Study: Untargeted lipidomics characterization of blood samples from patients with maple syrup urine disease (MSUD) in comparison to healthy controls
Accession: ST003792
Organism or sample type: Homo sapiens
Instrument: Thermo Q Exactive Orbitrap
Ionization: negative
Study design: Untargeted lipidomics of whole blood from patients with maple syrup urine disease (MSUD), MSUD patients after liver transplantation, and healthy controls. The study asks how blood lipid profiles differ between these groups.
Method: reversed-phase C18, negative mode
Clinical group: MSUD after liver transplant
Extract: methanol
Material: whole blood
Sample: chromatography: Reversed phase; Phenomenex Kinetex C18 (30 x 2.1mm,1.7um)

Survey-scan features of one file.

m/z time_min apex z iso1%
702.6029 3.46 1.6e6 1 40
609.5577 3.46 8.4e5 - -
847.6457 3.46 8.0e5 - -
547.4219 3.46 7.0e5 1 41
953.6945 3.46 6.3e5 1 56
772.5843 3.46 5.6e5 1 46
737.5718 3.46 5.1e5 1 62
1411.9048 3.46 4.4e5 - -
743.6083 3.46 4.1e5 - -
859.6915 3.48 1.5e7 1 54
897.7071 3.48 3.3e6 1 56
885.7074 3.48 3.1e6 1 60
889.7018 3.48 1.2e6 1 61
1425.9198 3.48 1.2e6 1 87
830.6060 3.48 5.9e5 - -
842.6730 3.48 4.3e5 - -
961.7362 3.48 3.2e5 1 51
835.6479 3.48 3.0e5 - -
638.5728 3.48 2.9e5 - -
798.6022 3.48 2.7e5 - -
678.6045 3.50 7.2e6 1 48
707.5944 3.50 2.5e6 - -
1032.7566 3.50 2.3e6 1 64
653.5910 3.50 1.8e6 - -
756.5903 3.50 1.6e6 1 47
806.6058 3.50 1.2e6 1 45
703.5527 3.50 8.4e5 1 54
972.7348 3.50 5.9e5 - -
963.7512 3.50 4.5e5 1 57
664.5890 3.50 4.3e5 - -
873.7066 3.52 1.1e8 1 54
704.6202 3.52 2.6e7 1 50
899.7223 3.52 6.0e6 1 58
799.6685 3.52 3.0e6 1 52
644.5984 3.52 2.7e6 - -
690.6044 3.52 1.7e6 - -
680.5761 3.52 1.5e6 - -
782.6031 3.52 1.0e6 1 49
832.6222 3.52 9.3e5 1 58
808.6217 3.52 7.2e5 1 47
696.6156 3.52 4.6e5 - -
936.7064 3.52 3.1e5 - -
739.5887 3.54 4.2e6 1 56
651.6051 3.54 2.2e6 - -
849.6630 3.54 1.7e6 1 47
876.6799 3.54 1.1e6 - -
666.6047 3.54 1.0e6 1 43
955.7098 3.54 9.6e5 1 57
722.6308 3.54 6.3e5 1 41
919.7242 3.54 5.2e5 1 57
718.6371 3.54 3.0e5 - -
887.7230 3.56 5.7e6 1 54
692.6202 3.56 3.8e6 1 45
945.7398 3.56 7.9e5 1 60
305.1976 3.56 6.4e5 - -
655.5521 3.56 5.0e5 - -
971.7557 3.56 3.2e5 1 47
763.5886 3.56 2.7e5 1 47
706.6359 3.58 7.2e7 1 49
680.6202 3.58 1.8e7 1 47
709.6102 3.58 7.0e6 1 52
646.6141 3.58 6.8e6 1 48
682.5914 3.58 6.3e6 - -
683.5951 3.58 4.8e6 1 50
732.6517 3.58 2.8e6 1 54
620.5984 3.58 1.8e6 1 42
656.5767 3.58 1.7e6 1 46
736.6474 3.58 1.1e6 1 53
784.6222 3.58 6.0e5 1 48
617.4824 3.58 7.4e5 1 47
810.6390 3.58 6.3e5 1 57
914.7215 3.58 5.2e5 1 54
921.7398 3.58 4.5e5 1 57
690.6413 3.58 3.5e5 - -
901.7388 3.60 1.2e7 1 59
694.6362 3.60 4.9e6 1 47
947.7555 3.60 2.6e6 1 56
724.6469 3.60 2.0e6 1 51
720.6516 3.60 1.2e6 1 51
726.6618 3.60 1.1e6 1 43
664.6252 3.60 1.0e6 1 48
973.7710 3.60 8.2e5 1 58
877.6867 3.60 7.4e5 1 63
697.6111 3.60 7.4e5 1 50
904.7080 3.60 6.9e5 1 57
670.5920 3.60 6.3e5 1 42
930.7161 3.60 6.0e5 1 66
700.6020 3.60 5.4e5 - -
634.6142 3.60 4.2e5 - -
727.6210 3.60 4.0e5 1 49
827.6998 3.60 3.3e5 1 46
982.7860 3.61 4.9e5 - -
365.2187 3.63 3.1e5 1 23
708.6518 3.64 3.5e7 1 49
684.6078 3.64 4.7e6 1 47
711.6266 3.64 4.7e6 1 46
734.6675 3.64 3.3e6 1 50
648.6299 3.64 3.2e6 1 47
692.6570 3.64 1.6e6 1 47
929.7441 3.64 7.1e5 - -
808.6135 3.64 5.5e5 1 58
666.6409 3.64 5.2e5 1 51
975.7850 3.64 4.7e5 1 53
738.6626 3.64 3.2e5 - -
674.6449 3.64 2.9e5 - -
722.6676 3.65 2.0e6 1 48
723.5942 3.65 1.1e6 1 59
916.7365 3.65 3.6e5 1 79
931.7614 3.66 1.9e6 1 56
905.7473 3.66 6.8e5 1 65
932.7292 3.66 5.1e5 1 68
958.7451 3.66 2.9e5 1 82
957.7768 3.67 5.3e5 1 43
907.7152 3.67 3.1e5 1 64
736.6834 3.69 3.6e6 1 51
694.6727 3.69 2.8e6 1 51
739.6580 3.69 5.2e5 1 44
676.6614 3.69 3.2e5 1 45
907.7598 3.69 2.9e5 1 51
701.5949 3.70 1.9e6 - -
933.7760 3.70 1.2e6 1 59
703.5987 3.70 3.6e5 1 21
959.7925 3.71 5.4e5 1 61
715.6108 3.76 4.8e5 1 55
785.6710 3.76 2.8e5 1 62
913.7063 3.80 2.8e5 1 90
889.7067 3.82 8.9e5 1 72
916.7259 3.83 5.1e5 - -
915.7204 3.83 4.8e5 - -
913.7511 3.83 3.8e5 1 64
939.7666 3.83 3.0e5 1 61
865.7070 3.85 3.3e5 1 62
891.7224 3.87 1.2e6 1 64
915.7665 3.87 8.6e5 1 65
918.7408 3.87 6.0e5 - -
917.7326 3.87 5.4e5 - -
941.7818 3.87 4.4e5 1 70
917.7821 3.90 1.3e6 1 59
235.9736 3.90 5.5e5 1 5
184.0971 3.90 4.1e5 1 9
129.0544 3.90 3.7e5 - -
171.1018 3.90 3.5e5 1 14
891.7663 3.90 2.9e5 1 58
239.0775 3.90 2.8e5 - -
893.7381 3.91 1.2e6 1 66
920.7570 3.91 5.9e5 1 71
943.7971 3.91 5.5e5 1 61
919.7490 3.91 5.5e5 - -
895.7531 3.94 2.9e5 1 56
922.7732 3.95 2.9e5 1 75
311.1690 3.96 5.8e6 1 18
325.1846 3.96 5.7e6 1 20
339.2001 3.96 3.7e6 1 20
297.1532 3.96 1.8e6 1 17
265.1481 3.96 5.7e5 - -
389.3097 4.08 3.6e6 1 25
217.0028 4.72 1.4e6 1 6
201.0251 4.73 1.5e6 1 12
234.9758 4.73 1.1e6 1 6
223.0200 4.74 2.7e5 1 7
141.0158 4.75 3.2e6 1 4
158.9746 4.76 1.1e6 1 3
